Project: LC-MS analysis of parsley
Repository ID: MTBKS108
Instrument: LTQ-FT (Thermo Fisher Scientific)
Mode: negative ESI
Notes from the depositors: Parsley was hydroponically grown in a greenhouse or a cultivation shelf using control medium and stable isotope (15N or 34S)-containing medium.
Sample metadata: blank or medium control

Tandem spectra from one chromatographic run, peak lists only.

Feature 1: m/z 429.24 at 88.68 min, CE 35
160.13:9
263.52:11
323.36:11
325.22:35
327.11:30
337.35:16
339.20:60
341.43:69
343.30:21
355.99:17
357.23:30
375.03:19
383.17:30
385.23:33
386.24:28
411.22:100
412.17:17
413.31:41

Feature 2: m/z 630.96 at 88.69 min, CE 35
319.08:19
331.18:30
369.19:28
549.39:24
551.88:26
562.06:17
562.76:20
584.17:31
585.43:64
586.56:29
594.07:100
599.46:32
607.52:47
608.19:44
613.08:83
613.82:32
621.90:28
630.73:20

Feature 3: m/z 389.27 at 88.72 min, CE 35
343.24:5
371.30:100
372.34:12
373.31:10

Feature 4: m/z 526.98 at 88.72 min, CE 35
343.17:4
374.00:4
443.18:98
454.42:4
455.50:4
463.11:78
480.39:18
481.04:3
482.99:10
484.39:3
488.25:7
490.34:4
507.43:5
508.54:19
509.44:100
510.46:13
518.37:4
527.01:6

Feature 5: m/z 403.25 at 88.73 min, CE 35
229.30:6
230.21:11
290.04:5
311.12:13
321.47:9
325.46:6
339.26:78
341.59:10
343.25:6
357.10:65
359.66:16
365.27:10
367.94:8
371.69:9
381.03:7
385.22:100
385.97:18
387.35:48

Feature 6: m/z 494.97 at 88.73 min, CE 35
431.14:100
448.91:4
451.26:3
456.25:7
457.51:5
458.45:8
459.29:2
467.25:2
476.91:10
477.66:7
495.08:2

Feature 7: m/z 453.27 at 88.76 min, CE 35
407.34:100
435.05:6

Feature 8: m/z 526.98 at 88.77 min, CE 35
272.03:2
324.14:3
339.19:3
352.81:2
366.37:2
431.00:2
443.02:100
462.55:3
463.17:87
469.60:3
472.54:2
481.14:3
482.60:5
483.30:2
484.26:3
508.28:7
509.42:34
510.51:4

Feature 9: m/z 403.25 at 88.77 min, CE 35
149.09:6
154.89:7
203.18:9
240.97:9
289.10:6
311.28:7
313.33:13
315.14:6
339.28:98
351.12:6
353.21:12
357.28:50
359.19:11
362.97:16
367.52:17
368.34:8
385.29:100
387.32:95

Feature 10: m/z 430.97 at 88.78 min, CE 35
169.03:77
281.01:69
330.61:11
339.50:29
340.33:14
342.37:11
363.22:12
367.37:13
369.52:12
384.04:9
385.31:16
386.78:25
387.52:37
391.02:11
395.12:11
410.97:16
412.32:72
413.07:100

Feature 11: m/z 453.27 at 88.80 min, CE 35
407.34:100
434.95:3

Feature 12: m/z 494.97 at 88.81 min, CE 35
431.10:100
456.35:4
458.33:4
476.56:4
477.37:4
494.99:3

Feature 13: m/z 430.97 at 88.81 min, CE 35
159.14:5
169.03:47
281.11:100
326.39:5
329.51:6
339.44:11
340.70:14
341.57:10
342.28:7
366.85:10
385.06:16
386.30:6
387.01:6
387.71:9
410.97:17
412.93:42
413.88:27
415.11:9

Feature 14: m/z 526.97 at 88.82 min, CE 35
273.06:7
353.05:3
434.36:7
442.17:4
443.12:100
463.13:48
467.40:3
468.68:4
480.16:4
481.53:10
482.52:12
483.49:7
488.09:2
490.23:4
498.25:4
508.68:16
509.47:88
510.51:7

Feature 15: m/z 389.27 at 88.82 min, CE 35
343.08:3
371.30:100
372.36:10
373.32:13
374.38:3

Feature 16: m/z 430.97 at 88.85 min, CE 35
169.05:73
182.84:8
231.10:11
281.10:100
313.52:7
340.36:9
342.55:14
344.23:7
357.71:7
385.37:11
386.51:14
393.28:12
403.62:7
411.12:15
412.46:56
413.25:41
415.11:8
431.18:7

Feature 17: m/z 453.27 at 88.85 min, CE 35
407.35:100
434.96:4

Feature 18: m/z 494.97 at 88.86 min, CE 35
431.02:100
456.19:4
458.36:3
476.55:3

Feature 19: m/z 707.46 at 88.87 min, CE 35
259.48:5
277.39:54
279.25:100
395.94:5
445.12:11
447.18:16
454.69:8
459.89:4
546.62:6
609.17:4
651.19:4
671.40:7
680.25:5
681.74:5
684.63:11
688.94:13
689.79:5
699.29:11

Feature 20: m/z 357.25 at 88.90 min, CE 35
170.96:5
201.04:5
229.20:7
231.28:3
243.13:3
257.24:5
271.21:3
285.15:8
287.28:2
297.24:3
299.32:10
310.98:4
313.35:5
315.27:6
321.47:4
323.35:10
339.30:100
341.33:22

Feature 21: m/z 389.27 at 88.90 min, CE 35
343.34:3
371.33:100
372.26:13
373.38:10

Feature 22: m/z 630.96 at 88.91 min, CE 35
219.09:39
281.02:88
355.20:38
369.09:37
379.08:42
381.13:30
466.89:32
534.88:77
561.38:45
575.15:29
584.10:60
585.42:32
586.55:31
592.30:40
611.86:47
612.64:100
614.48:51
630.97:96

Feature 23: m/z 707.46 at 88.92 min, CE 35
233.28:3
277.40:100
279.32:79
427.89:3
445.44:6
447.45:17
456.94:4
497.27:5
549.20:3
595.76:3
638.35:12
650.91:3
651.81:5
653.66:5
661.17:6
689.01:36
690.12:22
698.97:7

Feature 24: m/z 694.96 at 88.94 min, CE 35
630.98:100
676.20:2
685.60:2
694.75:3

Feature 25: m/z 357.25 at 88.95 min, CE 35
187.01:3
201.11:5
213.26:3
215.02:4
229.16:5
243.22:6
255.32:3
257.32:4
271.25:4
273.05:3
285.24:5
297.34:4
299.29:11
311.22:3
313.16:3
323.29:8
339.31:100
341.31:20

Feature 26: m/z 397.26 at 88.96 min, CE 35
251.08:54
285.21:5
305.34:5
307.24:6
325.45:30
329.24:7
335.40:11
343.34:54
351.33:19
353.22:16
354.15:11
361.96:8
369.29:9
373.98:10
377.17:13
379.04:100
380.06:69
381.39:7

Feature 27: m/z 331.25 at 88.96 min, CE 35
110.16:5
165.02:2
171.07:7
217.13:2
244.75:2
251.24:10
260.03:5
268.16:4
269.17:9
271.06:10
283.15:2
285.06:54
286.95:2
288.05:6
291.21:3
303.58:3
312.35:2
313.29:100

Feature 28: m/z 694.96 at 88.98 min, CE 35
631.06:100
677.03:2

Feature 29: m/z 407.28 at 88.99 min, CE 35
329.31:2
343.36:7
389.38:100

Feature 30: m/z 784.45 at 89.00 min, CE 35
354.94:2
454.26:100
455.26:42
689.41:5
738.61:5
741.56:5
748.52:10
749.69:16
767.07:5
768.58:6

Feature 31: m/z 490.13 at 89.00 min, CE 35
303.00:2
325.47:3
426.30:2
431.35:2
443.58:6
444.70:5
445.73:4
452.37:2
454.23:100
454.91:2
471.84:10
472.99:16
475.42:4

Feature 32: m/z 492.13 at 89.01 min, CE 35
202.90:6
326.20:4
367.91:3
384.35:2
405.64:9
445.57:14
446.29:5
448.12:11
448.99:5
449.85:4
454.22:50
455.38:49
456.38:100
473.81:28
474.97:10
483.49:6
484.98:3
492.34:3

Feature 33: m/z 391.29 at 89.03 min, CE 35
288.91:3
299.30:5
320.87:3
327.28:15
337.28:12
345.20:100
347.18:4
371.28:3
373.26:46
373.92:3

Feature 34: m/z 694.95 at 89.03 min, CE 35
631.05:100
651.16:2
677.19:3
694.80:4

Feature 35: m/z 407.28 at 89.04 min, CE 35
311.08:3
329.31:3
343.33:8
389.37:100

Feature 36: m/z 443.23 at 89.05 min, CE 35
161.04:8
242.92:10
293.07:70
295.23:8
324.11:27
335.43:9
339.26:8
353.37:39
370.93:18
374.16:8
375.11:14
387.38:100
389.44:18
397.18:11
399.44:15
407.38:17
425.08:41
426.10:8

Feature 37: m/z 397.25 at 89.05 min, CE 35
163.05:9
251.03:48
281.10:17
289.01:10
325.42:37
329.36:9
335.47:12
342.74:12
343.35:94
351.19:20
353.69:17
354.48:9
361.14:15
374.53:10
379.07:100
380.13:26
391.37:12
397.41:17

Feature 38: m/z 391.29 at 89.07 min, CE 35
270.18:2
288.54:4
299.20:5
305.07:3
316.61:2
327.51:21
337.23:5
345.19:100
347.29:5
349.12:2
355.22:4
371.30:2
373.11:40
374.11:5
375.34:7

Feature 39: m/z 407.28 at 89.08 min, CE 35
329.37:2
343.40:7
389.43:100

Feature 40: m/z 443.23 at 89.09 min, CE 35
242.94:10
277.30:8
293.10:94
324.06:38
335.29:10
337.47:13
339.05:10
348.38:12
353.25:33
370.85:9
373.94:11
387.45:100
389.32:25
397.35:17
399.22:43
424.84:32
425.68:21
427.44:11

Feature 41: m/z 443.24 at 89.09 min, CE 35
243.13:15
259.26:6
293.07:100
293.95:12
295.15:5
324.00:12
337.39:16
353.26:58
355.47:8
370.99:12
374.10:9
381.23:8
387.52:86
389.22:24
397.07:16
399.05:23
424.55:15
425.38:26

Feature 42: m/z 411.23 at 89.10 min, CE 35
263.47:5
281.30:17
305.18:11
321.41:5
339.32:100
343.22:8
349.25:9
351.19:5
352.99:18
353.82:13
357.44:36
364.81:14
367.04:68
375.13:7
390.41:13
392.68:40
393.46:34
395.40:30

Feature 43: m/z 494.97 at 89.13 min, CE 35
430.98:25
432.14:100
477.83:4

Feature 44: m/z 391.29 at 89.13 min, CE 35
311.27:3
327.50:14
337.25:4
345.32:100
347.26:7
355.34:4
373.17:24
374.31:7
375.33:2

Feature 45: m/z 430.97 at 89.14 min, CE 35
168.93:100
169.88:7
218.85:5
231.06:16
281.05:83
282.12:19
325.22:8
339.36:9
341.40:8
343.27:5
368.42:5
370.26:6
385.17:6
387.61:6
413.31:16
415.44:8
422.62:5
431.06:12

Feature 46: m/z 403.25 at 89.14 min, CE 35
134.97:4
148.91:6
152.09:6
154.76:4
221.12:6
229.09:6
255.16:3
271.38:4
329.68:8
331.59:10
339.20:100
343.42:4
357.00:43
357.62:11
365.58:5
376.91:4
385.30:99
387.39:75

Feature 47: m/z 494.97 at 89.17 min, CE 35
431.07:100
432.16:75
478.17:3

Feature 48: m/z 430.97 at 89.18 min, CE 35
169.06:100
231.04:7
232.01:19
281.07:90
282.17:27
283.16:8
339.46:7
341.36:14
367.66:8
385.12:8
386.08:12
387.49:24
402.11:6
413.05:14
414.06:28
415.35:10
416.49:6
431.04:51

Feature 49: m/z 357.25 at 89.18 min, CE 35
215.14:2
229.30:3
243.23:4
255.33:2
257.19:4
271.26:5
285.30:6
297.32:6
299.51:7
313.16:4
315.32:2
323.38:8
339.32:100
341.43:13

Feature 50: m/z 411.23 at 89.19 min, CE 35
227.07:6
281.33:15
321.54:7
339.23:100
341.28:25
349.44:6
352.32:8
353.14:10
355.34:6
357.43:41
367.18:37
368.15:17
390.51:8
391.37:11
392.65:25
393.47:32
395.21:12
410.89:6

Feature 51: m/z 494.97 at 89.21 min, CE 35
431.04:100

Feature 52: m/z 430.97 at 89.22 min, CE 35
168.88:100
218.95:5
231.11:14
281.00:91
282.19:2
312.18:2
326.30:2
340.62:3
359.46:3
385.30:4
411.17:3
412.28:4
413.29:5
414.22:3
431.28:4

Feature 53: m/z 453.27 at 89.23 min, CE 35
407.42:100
434.55:2
435.19:3

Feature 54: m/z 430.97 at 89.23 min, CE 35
168.94:100
170.01:2
219.00:9
220.06:2
230.92:15
281.10:95
282.09:16
323.41:3
325.32:2
330.94:3
339.33:3
341.30:2
343.34:3
367.24:4
385.61:3
413.62:15
416.04:2
431.13:27

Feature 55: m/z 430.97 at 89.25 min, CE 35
169.00:84
231.13:14
281.12:100
282.12:3
290.14:3
339.69:2
413.34:10
431.13:7

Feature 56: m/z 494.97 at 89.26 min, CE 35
431.09:100

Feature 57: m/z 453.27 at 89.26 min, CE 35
407.42:100
435.01:5

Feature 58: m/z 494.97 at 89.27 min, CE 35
431.04:100
432.06:65

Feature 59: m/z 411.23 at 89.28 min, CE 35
213.04:11
281.41:6
304.99:7
323.09:18
326.49:10
339.24:100
348.94:7
352.95:59
357.16:41
365.13:8
366.73:10
367.34:15
375.08:8
391.40:10
392.77:64
393.85:8
395.05:24
410.90:13

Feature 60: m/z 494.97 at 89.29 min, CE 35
431.07:100

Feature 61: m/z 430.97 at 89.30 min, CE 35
169.03:99
219.06:9
230.89:19
281.07:100
282.15:8
347.30:4
365.37:2
370.39:3
385.29:5
387.34:4
412.48:9
413.47:3
415.20:6
431.19:8

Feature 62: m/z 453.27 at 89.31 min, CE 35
406.86:6
407.47:100
435.01:6

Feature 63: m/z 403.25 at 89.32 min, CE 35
148.87:12
241.03:6
270.93:11
313.47:8
327.44:11
339.25:57
351.36:15
357.18:59
359.17:18
359.88:16
366.66:7
368.02:10
371.09:13
371.73:7
385.14:81
386.03:6
387.42:100
399.40:16

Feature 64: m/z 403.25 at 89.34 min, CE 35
135.06:3
173.16:4
213.27:8
290.30:8
311.32:4
315.87:7
335.02:7
339.35:52
340.79:7
357.16:41
358.19:4
359.12:5
367.47:5
369.41:9
373.47:3
385.14:100
386.16:5
387.49:44

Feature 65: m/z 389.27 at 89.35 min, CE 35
343.13:2
353.28:3
371.30:100
372.45:11
373.49:11

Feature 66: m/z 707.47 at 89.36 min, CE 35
277.31:92
279.27:100
427.37:8
445.33:23
447.16:15
583.80:8
612.89:8
631.81:7
639.92:6
648.98:8
649.72:12
661.35:16
663.49:13
666.28:7
671.25:9
689.22:41
689.97:12
693.53:9

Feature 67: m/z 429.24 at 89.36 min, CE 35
243.01:12
271.25:12
323.26:16
325.23:31
339.42:76
341.38:76
343.16:100
355.39:12
357.38:18
383.83:25
385.36:50
392.17:18
393.20:10
409.17:42
410.40:13
411.14:89
412.19:11
413.32:14

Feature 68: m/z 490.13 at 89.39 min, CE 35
443.26:3
444.35:2
452.43:2
454.25:100
471.45:3
472.40:3

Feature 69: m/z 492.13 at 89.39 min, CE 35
445.65:3
446.35:2
447.30:2
448.48:2
454.27:31
455.23:15
456.23:100
473.43:4
474.14:3
475.13:2

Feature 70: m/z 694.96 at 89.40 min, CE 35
631.06:100
676.35:4

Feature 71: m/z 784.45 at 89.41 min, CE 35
383.32:3
440.45:7
454.24:100
455.33:72
533.46:2
574.91:3
635.51:4
699.74:7
717.30:10
738.91:10
740.85:5
749.10:22
749.73:28
753.75:6
765.20:5
767.84:15
776.57:9

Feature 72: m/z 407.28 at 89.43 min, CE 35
343.28:6
389.34:100

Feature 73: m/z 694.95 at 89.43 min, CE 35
631.10:100
677.26:3

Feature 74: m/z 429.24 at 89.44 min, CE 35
222.92:15
323.49:10
325.25:21
339.33:52
341.36:40
343.10:43
356.10:30
357.29:10
375.16:12
382.28:30
383.29:16
385.22:40
387.44:9
409.19:23
411.31:100
413.07:32
414.51:30
421.04:21
